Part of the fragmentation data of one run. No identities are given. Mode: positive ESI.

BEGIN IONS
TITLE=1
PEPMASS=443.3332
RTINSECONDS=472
87.0957 8
107.0861 8
123.0771 6
177.0913 7
205.0798 8
226.1182 10
227.1635 8
238.1208 6
250.9553 7
301.1364 7
311.2377 8
353.2342 7
379.1128 8
443.3336 100
END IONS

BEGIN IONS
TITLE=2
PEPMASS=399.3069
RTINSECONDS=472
163.1498 7
164.9193 8
166.0701 8
174.9944 10
193.1206 9
204.9859 9
207.1118 9
257.1146 10
260.8512 9
302.9156 9
322.3116 9
328.9335 11
397.2298 9
399.3060 100
END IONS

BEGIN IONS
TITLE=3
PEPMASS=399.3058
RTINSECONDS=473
103.0112 9
109.1011 9
123.1211 18
142.9405 17
149.0071 9
181.0788 8
191.0760 8
216.9675 11
252.1879 11
304.8664 13
327.1833 11
329.2145 11
397.2928 10
399.3055 100
END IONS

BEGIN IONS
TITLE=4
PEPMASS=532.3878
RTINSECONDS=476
79.0621 50
87.0447 36
108.0821 36
132.0981 39
171.1398 35
175.1354 41
179.1449 33
234.1741 36
242.0946 38
318.9943 36
338.1005 36
348.9473 38
529.8365 36
532.3897 100
END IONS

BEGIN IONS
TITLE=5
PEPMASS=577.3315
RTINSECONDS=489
86.0933 12
115.0803 14
164.9197 11
261.1440 14
308.8161 12
379.1707 100
380.1732 29
384.7779 12
390.2565 12
401.1428 14
407.2001 16
457.1869 12
475.0662 13
575.4208 12
END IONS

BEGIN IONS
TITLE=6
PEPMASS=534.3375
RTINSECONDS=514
107.9621 12
132.0978 12
149.1261 12
175.0995 11
311.2375 10
320.1700 11
325.2553 12
363.1702 14
422.2192 15
423.2179 14
478.2754 12
497.2933 16
531.3284 16
534.3382 100
END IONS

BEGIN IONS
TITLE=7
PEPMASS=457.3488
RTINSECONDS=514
111.0617 7
121.0739 7
167.0989 8
181.0789 8
186.9112 8
197.8734 6
220.1798 10
259.2002 8
277.2109 10
299.1559 7
340.2123 6
372.1773 8
455.3597 7
457.3474 100
END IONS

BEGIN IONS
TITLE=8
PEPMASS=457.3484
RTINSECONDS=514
139.0292 7
151.1158 11
162.0519 9
205.0424 9
213.0467 9
227.1960 9
245.0630 8
259.3183 8
275.1095 8
278.2011 8
435.2540 9
441.9234 9
455.3348 7
457.3481 100
END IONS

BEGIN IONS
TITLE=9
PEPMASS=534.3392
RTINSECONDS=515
119.0849 13
128.9542 13
149.9840 12
223.0917 13
258.0713 15
260.1737 12
337.1060 13
354.1383 15
422.2152 35
477.3679 13
497.2861 15
521.9847 13
532.5933 16
534.3371 100
END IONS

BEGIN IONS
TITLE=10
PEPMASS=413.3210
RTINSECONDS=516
95.0889 7
107.0838 8
153.0598 6
173.0063 8
189.0149 7
190.0741 9
207.0254 7
214.1855 10
238.2214 8
271.0916 7
369.1343 6
371.1610 6
411.2653 8
413.3213 100
END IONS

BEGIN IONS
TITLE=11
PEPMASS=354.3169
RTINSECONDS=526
75.0248 39
99.0631 60
109.1096 58
146.0591 40
159.0670 100
161.0845 65
172.0814 87
173.0879 55
220.9655 52
228.1535 40
239.2173 46
279.1044 37
285.1950 40
324.3279 55
END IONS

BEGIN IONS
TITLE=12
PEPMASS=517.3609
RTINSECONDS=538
205.1228 21
211.1569 20
219.1732 19
247.1063 19
261.1117 24
311.2942 20
344.1815 24
382.0956 18
400.2949 19
404.2044 19
405.2518 26
515.3477 47
515.3796 44
517.3585 100
END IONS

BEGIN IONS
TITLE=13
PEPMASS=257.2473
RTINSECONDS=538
91.0523 9
104.0499 9
105.0714 9
107.0840 11
111.0827 10
144.0860 9
146.0630 22
147.0669 32
171.8138 9
175.0630 100
176.0706 20
186.0549 8
188.0699 18
200.0662 9
END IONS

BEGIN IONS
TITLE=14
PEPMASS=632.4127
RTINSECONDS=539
124.0825 10
169.0912 10
230.8908 9
295.2047 11
301.2162 11
435.2546 9
460.2703 19
461.2733 20
500.3102 9
520.2900 21
521.2801 10
572.3904 28
630.4135 21
632.4111 100
END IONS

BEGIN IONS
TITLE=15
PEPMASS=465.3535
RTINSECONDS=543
145.1044 11
149.0951 22
150.0963 10
189.1411 13
190.1239 23
191.1093 14
198.9712 13
259.1319 10
278.1274 11
286.8287 10
296.1483 11
377.2069 12
463.3102 11
465.3519 100
END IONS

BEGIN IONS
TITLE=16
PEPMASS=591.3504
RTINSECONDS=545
89.0565 15
176.0690 28
197.0662 16
213.1633 15
235.1330 30
263.0294 14
263.1307 28
278.8187 15
309.3362 14
310.3068 23
350.2367 15
372.2351 17
440.3084 14
591.3483 100
END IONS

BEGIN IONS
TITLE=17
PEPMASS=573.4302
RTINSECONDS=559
126.8346 21
220.9681 15
235.0201 15
252.7786 18
270.1012 14
285.2516 15
301.9474 13
308.2321 16
309.1157 14
312.3150 13
315.2200 29
417.2501 15
510.7374 15
573.4270 100
END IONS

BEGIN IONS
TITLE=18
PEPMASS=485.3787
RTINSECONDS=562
109.0994 15
148.0336 16
173.0725 15
242.2836 11
247.0566 13
256.2648 11
269.1358 13
343.1456 12
377.2077 16
387.1095 11
406.6802 12
417.1986 12
482.2599 14
485.3803 100
END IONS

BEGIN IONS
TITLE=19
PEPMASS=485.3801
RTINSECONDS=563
90.9785 11
155.0663 12
201.1110 12
232.9892 9
240.9299 12
256.2867 14
281.1506 12
303.8057 11
366.1735 11
403.2073 12
412.2428 9
480.9286 10
483.3643 9
485.3810 100
END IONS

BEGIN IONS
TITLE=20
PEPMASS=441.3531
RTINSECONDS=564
87.0456 9
93.0741 11
97.0610 8
125.0188 8
163.1396 11
184.8947 12
205.1224 8
242.8433 10
273.9834 7
327.7446 8
352.6775 8
399.2502 8
438.4023 8
441.3541 100
END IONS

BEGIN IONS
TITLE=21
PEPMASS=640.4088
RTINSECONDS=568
87.0419 12
200.1198 26
203.1272 19
221.1398 13
233.0316 11
287.1972 12
374.2401 13
394.2446 12
405.1376 12
448.8594 12
485.2367 13
608.0716 12
637.3981 18
640.4041 100
END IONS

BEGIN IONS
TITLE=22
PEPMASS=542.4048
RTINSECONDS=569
49.9996 60
157.0555 55
178.1193 49
183.0681 81
185.0760 60
237.1035 51
258.1403 91
264.1225 97
306.2534 57
370.2562 82
392.4428 55
432.2313 100
482.3753 78
540.3491 56
END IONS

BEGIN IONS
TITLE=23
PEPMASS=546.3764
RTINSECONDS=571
119.0830 12
139.0778 19
183.0634 28
185.0862 12
209.0820 15
360.2142 12
377.1929 21
432.2353 16
434.2486 36
489.3202 21
490.3162 16
543.4213 21
544.3611 34
546.3754 100
END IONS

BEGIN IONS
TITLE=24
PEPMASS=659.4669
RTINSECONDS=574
86.0966 14
256.0568 14
344.7551 14
371.1649 18
371.2759 16
439.2059 21
440.1947 23
495.2665 79
496.2746 14
496.3640 14
551.3316 60
607.3835 27
657.5162 15
659.4647 100
END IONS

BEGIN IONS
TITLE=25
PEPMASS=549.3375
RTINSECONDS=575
142.9569 20
165.0546 25
183.0654 40
183.0984 22
185.0815 25
265.0652 25
377.1937 31
378.1801 23
437.2121 27
489.3179 44
490.3192 21
546.3711 65
547.3881 54
549.3396 100
END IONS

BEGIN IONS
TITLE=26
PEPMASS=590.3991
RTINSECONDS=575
105.0671 16
109.1009 15
132.9901 16
133.0979 15
136.0520 18
141.1042 23
222.1144 29
310.3149 23
462.2484 15
479.2719 17
534.3607 16
587.5336 22
588.3881 17
590.3986 100
END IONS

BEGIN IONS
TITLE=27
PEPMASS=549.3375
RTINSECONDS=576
88.0444 28
165.0533 30
184.0672 32
243.0912 25
248.2134 28
434.2541 25
437.2122 31
439.2206 22
489.3293 53
490.3112 34
511.3172 23
546.3755 33
547.3598 31
549.3340 100
END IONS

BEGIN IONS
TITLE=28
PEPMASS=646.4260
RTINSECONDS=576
223.0954 10
234.1451 20
241.1097 9
262.1466 11
278.1367 10
280.1549 16
283.1153 10
477.2642 10
516.3273 9
586.3999 29
589.3826 9
642.9292 10
644.4141 12
646.4277 100
END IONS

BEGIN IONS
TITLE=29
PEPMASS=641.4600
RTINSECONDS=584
205.1286 17
207.1367 17
216.1361 21
234.1489 28
235.1321 21
262.1425 21
278.1357 27
280.1539 56
298.1664 20
317.1819 16
472.2670 21
477.3158 100
478.3167 38
639.4445 16
END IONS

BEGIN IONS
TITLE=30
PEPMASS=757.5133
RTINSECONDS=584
87.0474 16
87.0956 17
117.0926 50
124.0205 17
130.1606 26
132.1012 27
175.1353 51
186.1243 40
215.1448 16
233.1751 31
237.1613 17
291.2119 16
617.5092 26
757.5088 100
END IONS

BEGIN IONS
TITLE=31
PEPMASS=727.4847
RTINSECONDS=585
208.0913 4
233.1771 4
306.1798 4
315.2077 5
361.2124 7
362.2100 4
388.2454 5
389.2461 5
614.3420 3
667.4535 3
685.4334 100
686.4371 50
687.4360 9
727.4872 22
END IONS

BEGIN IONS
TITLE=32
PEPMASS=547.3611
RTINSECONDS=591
130.1610 8
156.1428 10
157.0836 100
189.0147 8
245.2072 10
301.1384 17
381.9094 8
413.0309 9
413.2683 69
413.3119 10
414.2676 15
489.3712 10
545.3697 9
545.4013 9
END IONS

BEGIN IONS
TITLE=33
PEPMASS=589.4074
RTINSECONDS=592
80.9488 6
132.0959 6
149.0318 6
188.8901 7
189.1169 7
194.2193 6
197.1091 7
199.1312 100
200.1352 24
286.1395 6
287.1492 6
414.2761 6
449.2897 6
587.4909 11
END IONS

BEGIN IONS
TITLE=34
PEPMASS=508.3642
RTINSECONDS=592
59.0366 9
118.0872 32
133.0894 9
148.9930 10
149.0238 100
150.0275 14
165.1444 11
167.0608 10
177.1260 10
279.2011 10
343.1345 11
356.0877 10
372.1630 9
505.3311 27
END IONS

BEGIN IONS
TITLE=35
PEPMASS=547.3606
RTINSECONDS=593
157.0825 95
172.0171 15
189.1083 12
202.1205 29
236.1615 14
237.1432 12
270.1014 12
278.1353 13
314.2751 16
379.1940 12
413.2667 100
414.3400 12
487.4020 12
545.3223 12
END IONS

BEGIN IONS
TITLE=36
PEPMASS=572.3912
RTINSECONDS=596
177.0887 25
220.1290 24
247.1062 21
248.0929 36
249.1194 24
267.1425 33
288.1179 32
331.2303 42
332.2238 26
377.2421 36
460.2644 36
461.2968 63
462.2987 25
572.3887 100
END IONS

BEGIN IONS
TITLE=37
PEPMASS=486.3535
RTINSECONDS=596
118.0806 14
182.0861 14
222.1103 15
234.1434 20
254.2537 19
255.2299 18
371.1597 18
374.2271 71
375.2292 25
377.2104 20
479.7909 18
481.2595 18
483.3550 14
486.3543 100
END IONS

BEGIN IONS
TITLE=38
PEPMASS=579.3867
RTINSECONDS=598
93.0706 6
180.1417 7
213.1492 7
242.2868 7
344.3214 7
353.2762 8
377.8954 7
393.1868 7
424.7893 7
465.2500 9
467.2619 18
468.2691 14
577.3742 24
579.3866 100
END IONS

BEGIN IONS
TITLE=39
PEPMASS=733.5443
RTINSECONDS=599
117.0914 15
145.0902 12
242.1225 9
308.1489 10
365.1358 10
380.3178 9
417.2857 9
464.5009 9
468.9717 12
591.5370 10
731.3902 9
731.5076 16
731.6214 12
733.5434 100
END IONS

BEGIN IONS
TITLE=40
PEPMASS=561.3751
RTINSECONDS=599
95.0854 17
202.9873 16
209.1223 15
237.1130 46
282.2751 23
344.2186 22
449.2466 26
452.2690 14
493.3800 16
521.3098 19
559.3819 48
559.4483 20
559.5137 55
561.3769 100
END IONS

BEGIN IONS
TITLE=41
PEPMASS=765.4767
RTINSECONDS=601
97.1001 13
108.0864 15
145.0827 12
283.1158 29
321.1773 12
388.2863 16
623.5354 12
705.4432 18
759.6886 15
761.5065 17
761.5731 15
762.4968 14
763.4685 24
765.4706 100
END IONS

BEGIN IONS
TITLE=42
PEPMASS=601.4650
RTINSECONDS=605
107.9643 5
131.0400 5
133.0915 5
188.0711 7
188.1501 5
288.1941 5
290.1819 5
301.2091 6
370.1557 5
410.9402 6
422.2622 7
494.3393 5
559.9028 5
601.4619 100
END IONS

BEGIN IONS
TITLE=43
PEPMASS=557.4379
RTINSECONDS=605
145.1045 3
231.1026 3
251.1760 3
255.1074 4
343.1341 3
357.1309 4
372.2316 3
399.9488 3
439.3249 4
451.3816 4
501.4097 4
515.3164 4
555.3734 5
557.4393 100
END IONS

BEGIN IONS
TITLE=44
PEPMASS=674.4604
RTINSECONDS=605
156.1401 17
176.0638 12
213.1083 11
229.1756 11
239.0947 16
255.0883 13
265.1567 11
266.1273 11
293.1728 12
338.8538 13
359.3131 14
443.8197 12
562.3232 11
674.4584 100
END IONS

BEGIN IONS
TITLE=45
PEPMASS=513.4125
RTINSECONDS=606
118.0854 3
177.1129 3
226.9275 3
231.1484 3
379.7760 3
382.2983 4
421.3386 3
428.2341 3
429.2796 3
466.3373 3
472.7341 3
473.2977 3
494.3535 3
513.4129 100
END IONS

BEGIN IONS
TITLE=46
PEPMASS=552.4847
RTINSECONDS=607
133.0902 8
231.1064 9
233.1778 8
249.1422 10
258.1556 9
297.3100 8
300.3393 8
353.2240 9
373.1726 8
398.0436 9
477.3528 8
480.7815 8
512.2905 10
550.6279 100
END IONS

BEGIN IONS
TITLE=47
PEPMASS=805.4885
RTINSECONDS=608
415.1748 100
415.2317 14
416.1721 22
471.2348 70
472.2414 49
473.2426 14
527.3015 88
528.3089 35
563.2263 27
581.2306 39
619.2845 15
620.2911 15
675.3493 19
720.9115 14
END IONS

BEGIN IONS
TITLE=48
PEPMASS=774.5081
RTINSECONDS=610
175.1331 7
185.1184 5
281.7496 6
306.1636 6
334.1660 5
490.2324 5
524.3480 6
712.4581 7
714.4818 7
715.4972 8
717.4402 5
771.4839 8
772.4894 11
774.5076 100
END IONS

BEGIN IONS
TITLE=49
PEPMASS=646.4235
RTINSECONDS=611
72.8977 15
210.1258 20
215.1593 26
230.1415 16
242.2870 17
246.1436 16
283.1127 18
292.2226 16
405.2278 16
416.2261 16
469.3870 17
562.0282 16
642.9243 15
646.4185 100
END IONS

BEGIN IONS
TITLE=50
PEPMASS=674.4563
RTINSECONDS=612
293.1754 25
294.1308 35
312.1382 17
335.2149 40
336.2181 27
361.2304 14
391.2812 32
392.2789 18
417.3018 17
421.2529 20
422.2632 14
477.3251 20
563.3497 19
674.4580 100
END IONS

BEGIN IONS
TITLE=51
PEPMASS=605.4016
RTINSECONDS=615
172.0329 15
232.1737 16
284.9802 15
304.1570 17
322.1633 23
349.1849 15
421.2606 25
434.2937 17
438.8584 17
465.3539 27
467.2169 23
602.4718 31
603.4058 39
605.4036 100
END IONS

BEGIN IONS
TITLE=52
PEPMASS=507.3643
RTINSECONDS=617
133.0868 13
174.0175 14
222.1460 13
222.9823 14
242.8715 14
327.1729 15
363.9969 14
393.2265 16
395.2424 44
437.1482 14
446.0209 21
467.3154 18
505.3381 52
507.3593 100
END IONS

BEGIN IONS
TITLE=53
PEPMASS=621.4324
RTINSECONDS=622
117.0911 12
161.0868 12
216.0957 13
286.2059 14
433.2824 12
443.3374 14
475.2727 12
499.3765 12
508.3312 22
547.1198 12
559.3985 12
618.4595 13
619.3693 39
621.4323 100
END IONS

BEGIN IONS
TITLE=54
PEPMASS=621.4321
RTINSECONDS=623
97.9522 13
117.0933 11
133.0638 11
230.8787 12
265.2650 12
336.3294 11
511.2650 20
558.0267 11
573.3454 14
618.3712 12
618.4211 11
619.3651 65
619.4219 25
621.4287 100
END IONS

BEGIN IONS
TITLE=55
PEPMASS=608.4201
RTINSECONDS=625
86.0948 17
153.0968 19
221.0411 29
306.2492 20
325.2048 18
493.2667 21
495.2899 48
496.2940 29
545.3887 23
588.3838 18
605.3976 30
605.4424 30
606.4016 71
608.4222 100
END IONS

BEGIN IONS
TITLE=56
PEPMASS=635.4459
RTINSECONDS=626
86.0968 13
162.0521 14
184.9190 13
206.8915 13
281.1036 16
323.9159 14
440.3457 13
460.4091 13
469.2982 15
487.3228 14
521.3107 16
523.3295 15
633.4376 100
635.4491 94
END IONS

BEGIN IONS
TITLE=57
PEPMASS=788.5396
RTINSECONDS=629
115.0754 10
203.1235 12
214.1417 10
267.1589 12
287.8386 10
446.3298 11
762.4508 11
784.5043 10
785.5110 82
786.0118 100
786.0783 20
786.5104 43
787.0145 14
788.5434 76
END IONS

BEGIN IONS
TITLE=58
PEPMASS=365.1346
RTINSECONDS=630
71.0498 77
80.9452 62
110.0983 100
136.0990 76
166.1601 70
183.1907 63
226.9542 61
227.1279 87
229.7569 60
287.0480 90
350.8923 52
351.8761 40
363.1786 56
363.2695 43
END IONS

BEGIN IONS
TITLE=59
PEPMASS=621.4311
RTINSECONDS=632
80.9487 14
118.0922 16
190.9032 14
208.9182 14
245.1974 16
332.2082 15
346.1121 15
349.2553 15
407.2048 15
437.2397 15
619.3617 78
619.4035 33
619.4542 26
621.4362 100
END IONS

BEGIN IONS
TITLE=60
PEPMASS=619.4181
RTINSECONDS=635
180.0744 13
206.8371 13
254.8245 15
293.1963 14
295.7172 13
505.3248 12
507.2897 36
556.5296 12
559.5096 15
560.4381 18
616.4495 23
617.3802 12
617.4644 19
619.4146 100
END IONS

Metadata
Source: Pseudomonas aeruginosa
Instrument: maXis
Preparation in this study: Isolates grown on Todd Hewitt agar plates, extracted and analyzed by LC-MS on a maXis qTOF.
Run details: material: clinical isolate from cystic fibrosis patient; medium: Todd Hewitt agar
Project: CF Strains Todd Hewitt Agar
